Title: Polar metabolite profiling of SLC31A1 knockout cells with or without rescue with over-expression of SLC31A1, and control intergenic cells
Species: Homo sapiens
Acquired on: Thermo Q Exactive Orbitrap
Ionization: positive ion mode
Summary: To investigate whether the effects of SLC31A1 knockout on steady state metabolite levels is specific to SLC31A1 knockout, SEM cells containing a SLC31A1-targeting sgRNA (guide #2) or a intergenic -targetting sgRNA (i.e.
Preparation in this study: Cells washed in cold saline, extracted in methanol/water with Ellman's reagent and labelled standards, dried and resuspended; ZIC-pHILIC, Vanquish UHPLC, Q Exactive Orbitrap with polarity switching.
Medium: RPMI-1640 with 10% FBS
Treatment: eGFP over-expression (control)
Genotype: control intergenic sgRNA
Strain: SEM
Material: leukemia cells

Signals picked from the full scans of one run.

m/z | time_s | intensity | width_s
273.119 | 122 | 1.4e6 | 10
475.225 | 122 | 1.4e6 | 17
141.102 | 122 | 1.4e6 | 13
155.081 | 122 | 1.4e6 | 13
330.152 | 122 | 1.3e6 | 10
436.251 | 122 | 1.2e6 | 8
499.224 | 122 | 1.1e6 | 8
228.134 | 122 | 9.9e5 | 13
413.175 | 122 | 9.3e5 | 8
254.088 | 122 | 9.3e5 | 8
232.129 | 122 | 9.2e5 | 8
262.201 | 122 | 7.9e5 | 10
109.101 | 122 | 7.5e5 | 19
365.301 | 122 | 6.9e5 | 10
140.107 | 123 | 2.3e6 | 13
237.169 | 123 | 2.2e6 | 10
129.066 | 123 | 2.0e6 | 16
115.087 | 123 | 1.7e6 | 19
473.084 | 123 | 1.4e6 | 11
252.060 | 123 | 9.1e5 | 6
223.118 | 123 | 7.6e5 | 8
266.172 | 125 | 2.4e6 | 6
242.125 | 125 | 2.1e6 | 16
264.217 | 125 | 2.1e6 | 11
328.159 | 125 | 1.9e6 | 8
379.193 | 125 | 1.8e6 | 11
198.185 | 125 | 1.8e6 | 10
403.191 | 125 | 1.3e6 | 11
340.223 | 125 | 9.1e5 | 6
181.170 | 125 | 7.8e5 | 13
324.141 | 125 | 7.5e5 | 6
306.177 | 125 | 6.9e5 | 10
183.088 | 125 | 6.2e5 | 16
155.107 | 125 | 4.5e5 | 22
520.509 | 127 | 2.5e6 | 30
158.081 | 127 | 2.4e6 | 8
571.256 | 127 | 2.3e6 | 8
431.199 | 127 | 2.3e6 | 21
485.206 | 127 | 2.3e6 | 10
299.132 | 127 | 2.3e6 | 10
485.223 | 127 | 2.3e6 | 13
358.183 | 127 | 2.0e6 | 14
337.136 | 127 | 1.9e6 | 16
347.167 | 127 | 1.8e6 | 13
158.117 | 127 | 1.6e6 | 18
453.195 | 127 | 1.6e6 | 11
465.242 | 127 | 1.5e6 | 13
401.176 | 127 | 1.5e6 | 10
510.300 | 127 | 1.4e6 | 8
257.135 | 127 | 1.3e6 | 10
300.167 | 127 | 1.3e6 | 6
385.158 | 127 | 1.2e6 | 17
522.299 | 127 | 1.2e6 | 10
223.154 | 127 | 1.2e6 | 6
412.191 | 127 | 1.2e6 | 10
589.281 | 127 | 9.9e5 | 13
117.091 | 127 | 9.8e5 | 11
266.223 | 127 | 9.5e5 | 10
473.207 | 127 | 9.1e5 | 8
463.226 | 127 | 7.9e5 | 11
208.169 | 127 | 7.8e5 | 6
151.073 | 127 | 7.7e5 | 8
537.274 | 127 | 7.6e5 | 8
184.133 | 127 | 7.3e5 | 14
168.138 | 127 | 6.3e5 | 101
128.107 | 127 | 5.6e5 | 19
421.215 | 128 | 2.2e6 | 10
71.060 | 128 | 2.1e6 | 10
115.050 | 128 | 2.1e6 | 14
230.124 | 128 | 2.0e6 | 10
188.103 | 128 | 1.9e6 | 17
505.248 | 128 | 1.9e6 | 10
74.060 | 128 | 1.7e6 | 16
439.180 | 128 | 1.7e6 | 13
419.199 | 128 | 1.6e6 | 8
262.151 | 128 | 1.6e6 | 13
146.092 | 128 | 1.5e6 | 6
230.175 | 128 | 1.4e6 | 6
503.232 | 128 | 1.3e6 | 11
140.045 | 128 | 1.0e6 | 11
631.289 | 128 | 9.4e5 | 10
346.183 | 128 | 8.6e5 | 11
430.215 | 128 | 8.3e5 | 14
268.140 | 128 | 7.8e5 | 6
547.258 | 128 | 7.5e5 | 14
135.101 | 128 | 6.1e5 | 10
216.159 | 128 | 5.2e5 | 30
312.141 | 128 | 4.1e5 | 13
527.230 | 130 | 2.5e6 | 8
198.098 | 130 | 2.5e6 | 11
387.173 | 130 | 2.4e6 | 11
224.078 | 130 | 2.3e6 | 16
151.098 | 130 | 2.3e6 | 14
303.141 | 130 | 2.3e6 | 11
136.087 | 130 | 2.1e6 | 8
163.098 | 130 | 2.0e6 | 6
427.096 | 130 | 2.0e6 | 8
337.183 | 130 | 2.0e6 | 8
441.195 | 130 | 2.0e6 | 10
110.071 | 130 | 1.9e6 | 10
154.097 | 130 | 1.8e6 | 8
179.092 | 130 | 1.8e6 | 8
155.093 | 130 | 1.7e6 | 10
455.197 | 130 | 1.7e6 | 8
193.108 | 130 | 1.6e6 | 6
149.082 | 130 | 1.6e6 | 13
369.149 | 130 | 1.5e6 | 6
155.118 | 130 | 1.4e6 | 11
175.098 | 130 | 1.2e6 | 10
387.139 | 130 | 1.2e6 | 6
284.206 | 130 | 1.2e6 | 8
643.288 | 130 | 1.2e6 | 11
557.237 | 130 | 1.2e6 | 8
139.098 | 130 | 1.2e6 | 6
161.092 | 130 | 1.1e6 | 6
113.071 | 130 | 1.1e6 | 8
224.029 | 130 | 1.1e6 | 13
144.077 | 130 | 1.1e6 | 11
167.093 | 130 | 1.0e6 | 6
296.110 | 130 | 1.0e6 | 11
301.125 | 130 | 9.9e5 | 19
294.054 | 130 | 9.9e5 | 10
165.113 | 130 | 9.7e5 | 10
198.149 | 130 | 9.6e5 | 8
409.169 | 130 | 9.5e5 | 8
459.206 | 130 | 8.9e5 | 10
314.157 | 130 | 8.4e5 | 13
296.233 | 130 | 8.4e5 | 8
261.120 | 130 | 7.9e5 | 11
178.109 | 130 | 7.7e5 | 8
138.066 | 130 | 7.7e5 | 6
287.233 | 130 | 7.6e5 | 8
242.088 | 130 | 7.5e5 | 10
493.248 | 130 | 6.7e5 | 6
212.078 | 130 | 6.6e5 | 11
228.109 | 130 | 6.0e5 | 16
478.273 | 130 | 5.1e5 | 6
441.181 | 131 | 2.4e6 | 11
212.100 | 131 | 1.7e6 | 11
429.195 | 131 | 1.6e6 | 11
190.107 | 131 | 1.5e6 | 175
461.222 | 131 | 1.5e6 | 11
335.167 | 131 | 1.4e6 | 10
397.169 | 131 | 1.3e6 | 10
599.262 | 131 | 1.3e6 | 11
284.133 | 131 | 1.1e6 | 14
290.196 | 131 | 1.1e6 | 14
177.112 | 131 | 1.1e6 | 21
187.144 | 131 | 1.0e6 | 13
513.230 | 131 | 1.0e6 | 6
587.263 | 131 | 1.0e6 | 10
282.131 | 131 | 9.7e5 | 16
365.009 | 131 | 9.5e5 | 11
377.189 | 131 | 9.5e5 | 16
545.256 | 131 | 9.1e5 | 10
229.093 | 131 | 7.8e5 | 19
459.171 | 131 | 7.0e5 | 10
358.207 | 131 | 6.6e5 | 11
375.173 | 131 | 5.9e5 | 13
343.146 | 133 | 1.2e6 | 10
466.273 | 133 | 8.1e5 | 13
513.212 | 133 | 7.9e5 | 14
429.182 | 133 | 6.8e5 | 24
142.123 | 133 | 5.6e5 | 22
123.040 | 133 | 4.7e5 | 67
355.134 | 133 | 4.6e5 | 13
169.133 | 133 | 3.7e5 | 22
313.967 | 135 | 3.6e5 | 16
272.185 | 135 | 3.1e5 | 22
184.060 | 136 | 1.5e6 | 19
196.097 | 136 | 1.0e6 | 11
200.145 | 136 | 5.1e5 | 10
380.225 | 136 | 4.3e5 | 16
186.112 | 136 | 4.2e5 | 19
195.113 | 136 | 3.5e5 | 19
533.254 | 136 | 2.7e5 | 37
766.574 | 136 | 2.7e5 | 10
206.124 | 136 | 2.6e5 | 10
770.605 | 136 | 2.5e5 | 10
87.735 | 136 | 2.4e5 | 26
692.559 | 136 | 2.4e5 | 10
132.102 | 138 | 1.8e6 | 24
139.123 | 138 | 5.5e5 | 21
153.102 | 138 | 5.0e5 | 16
314.181 | 138 | 4.4e5 | 18
312.011 | 138 | 3.9e5 | 18
78.174 | 138 | 2.1e5 | 8
137.071 | 139 | 1.5e6 | 14
133.086 | 139 | 1.0e6 | 40
246.206 | 139 | 6.0e5 | 37
212.149 | 141 | 1.6e6 | 19
117.102 | 141 | 3.5e5 | 24
269.099 | 141 | 2.4e5 | 6
811.667 | 141 | 2.3e5 | 6
278.182 | 144 | 4.9e5 | 21
155.154 | 144 | 2.4e5 | 13
255.106 | 146 | 1.8e6 | 27
140.082 | 146 | 1.7e6 | 8
217.104 | 146 | 1.2e6 | 18
240.180 | 146 | 9.5e5 | 18
139.086 | 146 | 8.3e5 | 32
200.201 | 146 | 6.5e5 | 134
205.108 | 146 | 6.0e5 | 6
125.107 | 146 | 5.5e5 | 16
232.119 | 146 | 3.9e5 | 8
183.099 | 146 | 3.1e5 | 10
99.092 | 146 | 2.9e5 | 10
214.108 | 146 | 2.2e5 | 11
108.056 | 146 | 2.1e5 | 11
102.066 | 148 | 1.7e6 | 16
117.066 | 148 | 1.6e6 | 14
101.071 | 148 | 1.6e6 | 8
171.074 | 148 | 1.1e6 | 13
146.165 | 148 | 1.1e6 | 64
154.097 | 148 | 9.9e5 | 8
179.093 | 148 | 8.8e5 | 8
149.092 | 148 | 7.3e5 | 14
173.128 | 148 | 7.3e5 | 26
280.038 | 148 | 6.8e5 | 29
97.040 | 148 | 6.6e5 | 16
150.102 | 148 | 6.5e5 | 6
273.117 | 148 | 5.9e5 | 21
402.358 | 148 | 5.1e5 | 37
103.050 | 148 | 4.4e5 | 19
281.222 | 148 | 3.5e5 | 18
109.076 | 148 | 3.0e5 | 11
154.050 | 148 | 2.8e5 | 14
495.203 | 148 | 2.7e5 | 32
158.165 | 148 | 2.6e5 | 29
194.150 | 148 | 2.6e5 | 10
160.076 | 148 | 2.4e5 | 10
233.915 | 148 | 2.2e5 | 13
804.610 | 148 | 2.0e5 | 19
226.107 | 148 | 1.8e5 | 11
103.087 | 149 | 1.8e6 | 6
555.236 | 149 | 6.1e5 | 55
174.112 | 149 | 5.6e5 | 37
271.080 | 149 | 3.7e5 | 19
258.130 | 149 | 2.8e5 | 30
73.040 | 149 | 2.4e5 | 18
227.175 | 149 | 2.3e5 | 19
392.287 | 149 | 2.2e5 | 13
767.540 | 149 | 2.2e5 | 22
167.081 | 151 | 1.6e6 | 16
173.136 | 151 | 1.1e6 | 22
124.076 | 151 | 1.0e6 | 14
343.113 | 151 | 8.9e5 | 32
149.023 | 151 | 4.5e5 | 86
143.093 | 151 | 4.1e5 | 32
218.125 | 151 | 3.5e5 | 37
222.128 | 151 | 3.0e5 | 19
156.991 | 151 | 2.1e5 | 16
181.026 | 152 | 1.9e6 | 13
172.097 | 152 | 8.8e5 | 14
175.082 | 152 | 7.6e5 | 24
222.052 | 152 | 6.8e5 | 13
400.175 | 152 | 6.4e5 | 48
198.052 | 152 | 6.4e5 | 13
730.574 | 152 | 3.2e5 | 27
776.580 | 152 | 2.6e5 | 13
244.103 | 152 | 2.5e5 | 14
145.076 | 152 | 2.5e5 | 8
168.102 | 152 | 1.7e5 | 10
345.163 | 154 | 1.6e6 | 58
158.069 | 154 | 2.4e5 | 13
168.065 | 154 | 2.2e5 | 10
111.080 | 154 | 1.9e5 | 14
219.109 | 156 | 1.9e6 | 22
259.080 | 156 | 1.7e6 | 24
138.091 | 156 | 1.3e6 | 16
266.182 | 156 | 5.5e5 | 24
175.086 | 156 | 5.2e5 | 16
202.216 | 156 | 5.1e5 | 117
202.144 | 156 | 3.7e5 | 24
226.084 | 156 | 3.1e5 | 8
149.071 | 156 | 2.9e5 | 19
267.207 | 156 | 2.4e5 | 21
356.165 | 156 | 1.6e5 | 13
842.662 | 156 | 1.6e5 | 19
273.130 | 157 | 2.4e6 | 43
127.050 | 157 | 1.4e6 | 14
350.215 | 157 | 1.0e6 | 32
483.204 | 157 | 9.8e5 | 47
242.107 | 157 | 4.3e5 | 27
169.126 | 157 | 4.1e5 | 19
126.074 | 157 | 3.7e5 | 18
113.034 | 157 | 3.6e5 | 11
271.101 | 157 | 3.0e5 | 22
229.091 | 157 | 2.7e5 | 19
116.107 | 157 | 2.0e5 | 16
110.060 | 159 | 5.3e5 | 16
107.070 | 159 | 2.6e5 | 14
193.159 | 159 | 2.0e5 | 74
173.078 | 160 | 9.5e5 | 18
128.045 | 160 | 3.7e5 | 22
449.221 | 160 | 1.8e5 | 10
116.016 | 162 | 6.9e5 | 11
325.123 | 162 | 4.7e5 | 24
196.154 | 162 | 2.4e5 | 18
205.093 | 162 | 2.3e5 | 13
112.057 | 162 | 2.0e5 | 22
769.593 | 162 | 1.7e5 | 26
89.060 | 164 | 1.6e6 | 21
208.016 | 164 | 1.1e6 | 29
145.072 | 164 | 6.8e5 | 51
200.078 | 164 | 4.7e5 | 42
165.048 | 164 | 3.5e5 | 13
107.060 | 164 | 2.9e5 | 32
469.202 | 164 | 2.6e5 | 61
144.102 | 164 | 2.0e5 | 51
163.098 | 165 | 2.2e6 | 6
179.093 | 165 | 2.1e6 | 6
149.082 | 165 | 2.0e6 | 6
166.097 | 165 | 2.0e6 | 48
115.050 | 165 | 1.9e6 | 22
139.098 | 165 | 1.8e6 | 6
193.108 | 165 | 1.7e6 | 6
155.092 | 165 | 1.7e6 | 6
131.081 | 165 | 1.6e6 | 14
175.098 | 165 | 1.6e6 | 6
397.156 | 165 | 1.6e6 | 34
123.066 | 165 | 1.5e6 | 6
164.093 | 165 | 1.5e6 | 6
169.108 | 165 | 1.5e6 | 6
126.102 | 165 | 1.4e6 | 6
181.108 | 165 | 1.4e6 | 6
202.108 | 165 | 1.4e6 | 6
152.082 | 165 | 1.3e6 | 6
165.113 | 165 | 1.3e6 | 6
220.119 | 165 | 1.3e6 | 6
168.113 | 165 | 1.3e6 | 6
95.060 | 165 | 1.3e6 | 11
167.093 | 165 | 1.3e6 | 6
117.066 | 165 | 1.3e6 | 8
170.092 | 165 | 1.2e6 | 6
150.102 | 165 | 1.2e6 | 6
207.124 | 165 | 1.2e6 | 8
178.109 | 165 | 1.2e6 | 6
138.102 | 165 | 1.2e6 | 6
148.087 | 165 | 1.1e6 | 6
194.103 | 165 | 1.1e6 | 11
144.077 | 165 | 1.0e6 | 24
177.113 | 165 | 1.0e6 | 6
232.119 | 165 | 1.0e6 | 10
191.092 | 165 | 1.0e6 | 6
188.093 | 165 | 9.9e5 | 6
158.056 | 165 | 9.8e5 | 19
128.082 | 165 | 9.6e5 | 6
205.108 | 165 | 9.6e5 | 6
164.082 | 165 | 9.4e5 | 6
115.086 | 165 | 9.2e5 | 6
156.077 | 165 | 9.2e5 | 10
176.093 | 165 | 9.0e5 | 6
145.097 | 165 | 8.5e5 | 6
161.082 | 165 | 8.4e5 | 6
116.082 | 165 | 8.3e5 | 6
206.104 | 165 | 8.2e5 | 11
165.077 | 165 | 7.9e5 | 6
87.092 | 165 | 7.8e5 | 6
189.113 | 165 | 7.8e5 | 8
142.097 | 165 | 7.8e5 | 8
87.055 | 165 | 7.7e5 | 19
209.103 | 165 | 7.5e5 | 6
192.124 | 165 | 7.1e5 | 10
182.092 | 165 | 7.0e5 | 24
229.119 | 165 | 7.0e5 | 6
178.097 | 165 | 6.9e5 | 6
242.222 | 165 | 6.6e5 | 59
153.113 | 165 | 6.6e5 | 22
130.097 | 165 | 6.5e5 | 14
144.113 | 165 | 6.4e5 | 14
86.060 | 165 | 6.4e5 | 69
186.099 | 165 | 6.4e5 | 58
168.077 | 165 | 6.0e5 | 6
223.118 | 165 | 5.9e5 | 6
134.071 | 165 | 5.6e5 | 6
243.134 | 165 | 5.4e5 | 14
129.102 | 165 | 5.2e5 | 6
196.108 | 165 | 5.2e5 | 61
210.013 | 165 | 4.8e5 | 30
241.119 | 165 | 4.2e5 | 32
217.108 | 165 | 3.9e5 | 35
206.139 | 165 | 3.9e5 | 18
331.113 | 165 | 3.7e5 | 42
230.139 | 165 | 3.5e5 | 86
130.061 | 165 | 3.5e5 | 30
257.064 | 165 | 3.5e5 | 24
171.087 | 165 | 3.4e5 | 26
151.087 | 165 | 3.0e5 | 43
185.128 | 165 | 2.8e5 | 47
120.056 | 165 | 2.5e5 | 11
123.092 | 165 | 2.2e5 | 24
213.123 | 167 | 2.6e5 | 51
115.032 | 167 | 2.3e5 | 6
298.097 | 170 | 2.2e6 | 22
261.130 | 170 | 1.6e6 | 34
169.097 | 170 | 5.8e5 | 32
523.210 | 170 | 4.8e5 | 50
140.034 | 170 | 4.6e5 | 19
342.021 | 170 | 2.7e5 | 26
